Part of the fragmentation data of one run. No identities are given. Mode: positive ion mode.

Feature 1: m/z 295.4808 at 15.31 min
245.228 100
263.239 50
161.133 45
175.149 36
163.149 32
189.165 26
149.133 24
246.231 22
221.228 18
181.160 17
176.970 16

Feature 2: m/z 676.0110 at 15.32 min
484.475 100
500.470 96
485.479 31
501.474 31
298.349 16
658.492 10
166.824 9
466.465 7
245.228 6
482.459 5
486.482 5
242.238 4
502.477 4
656.513 4
250.236 4
167.159 4
467.468 3
176.970 3
263.239 3
161.827 3
659.496 3

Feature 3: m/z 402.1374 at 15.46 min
339.255 100
353.271 53
321.244 39
340.258 21
333.281 18
298.349 16
354.274 12
303.234 11
351.292 10
322.248 9
369.302 5
334.284 5
383.318 4
304.237 3
352.295 3
293.249 3
305.286 3
384.322 3
385.297 3
400.314 2

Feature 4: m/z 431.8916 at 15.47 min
339.255 100
203.129 59
381.302 31
401.292 19
340.258 15
333.281 13
363.292 12
259.192 12
335.296 11
415.308 11
185.118 10
233.122 10
425.290 9
365.307 8
349.276 8
382.305 8
331.265 7
303.234 6
402.295 6
176.970 6
397.334 6
204.132 6

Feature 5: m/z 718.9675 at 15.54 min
528.502 100
529.505 36
176.168 9
530.508 6
700.540 5
264.252 5
510.491 4
528.523 3
528.480 3
701.543 2

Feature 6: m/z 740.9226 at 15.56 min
528.502 100
529.505 38
176.168 11
246.846 9
264.252 5
247.181 4
370.268 3
733.238 2
718.551 2

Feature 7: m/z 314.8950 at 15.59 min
301.239 100
205.196 37
223.207 33
215.181 21
302.242 20
251.202 15
283.228 14
255.233 12
233.191 9
224.210 6
206.200 6
149.133 6
269.213 5
313.237 5
151.113 5
216.184 4
187.149 3
313.276 3
252.205 3
284.232 3
169.123 2
163.149 2

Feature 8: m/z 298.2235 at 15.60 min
205.196 100
223.207 35
251.202 34
176.970 27

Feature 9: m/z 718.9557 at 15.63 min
528.502 100
529.505 36
176.168 10
530.509 6
264.252 6
700.539 5
510.491 3
701.543 2

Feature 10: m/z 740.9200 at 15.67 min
246.846 100
247.181 47
370.268 35
733.237 22
370.770 15
185.135 10
734.223 8
148.108 7
176.970 7

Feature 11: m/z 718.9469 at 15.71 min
528.502 100
529.505 36
176.168 9
530.508 6
264.252 5
700.539 5
510.491 3
528.523 3
528.480 3
298.349 3
701.543 2

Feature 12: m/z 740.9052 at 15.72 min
246.846 100
247.181 48
370.268 32
733.235 18
370.770 14
718.551 14
298.349 13
529.507 13
510.492 11
416.341 9

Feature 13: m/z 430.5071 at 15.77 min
381.302 100
349.276 33
382.305 26
365.307 20
413.329 16
335.296 14
233.122 14
397.333 10
363.291 10
367.287 9
331.265 9
201.150 8
350.279 7
176.970 5

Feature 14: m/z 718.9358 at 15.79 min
528.502 100
529.505 37
297.281 9
176.168 9
298.349 7
530.508 6
510.491 5
700.540 5
351.253 4
264.251 4
430.355 4
528.523 3
528.480 3
701.543 2

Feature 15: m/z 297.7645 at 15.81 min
247.244 100
265.254 63
149.133 49
177.165 40
163.149 39
176.970 33
149.174 32

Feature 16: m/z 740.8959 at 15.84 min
246.846 100
247.181 37

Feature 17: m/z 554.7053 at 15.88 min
371.103 100
372.102 24
373.100 16
355.072 15
372.108 9
223.065 6
356.071 4
374.099 3
299.064 2

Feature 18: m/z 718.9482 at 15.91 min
528.502 100
529.505 37
373.100 26
176.168 8
510.491 6
700.540 5
530.508 5
264.251 4
528.523 3
176.970 3

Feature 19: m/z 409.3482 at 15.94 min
407.279 100
298.349 69
407.315 30

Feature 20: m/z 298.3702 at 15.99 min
171.006 100
176.970 99

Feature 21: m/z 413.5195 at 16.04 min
391.287 100
301.143 44
302.146 7
207.137 6
171.006 6
279.161 5
189.017 3

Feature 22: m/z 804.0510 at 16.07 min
413.269 100
414.272 28
167.035 13
415.275 4

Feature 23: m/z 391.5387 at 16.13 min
149.024 100
167.035 67
248.864 13
182.963 11
246.864 9
289.891 8
150.028 5
176.970 5
168.038 4

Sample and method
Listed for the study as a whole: Synechococcus, environmental samples
MS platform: solariX
Preparation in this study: Solid-phase extraction of DOM (PPL), LC-MS/MS in positive mode on a solariX instrument.
Method: positive mode MS2, solariX
Material: marine dissolved organic matter extract
Project: DOM Interlab-LCMS 2021- Lab 023
MassIVE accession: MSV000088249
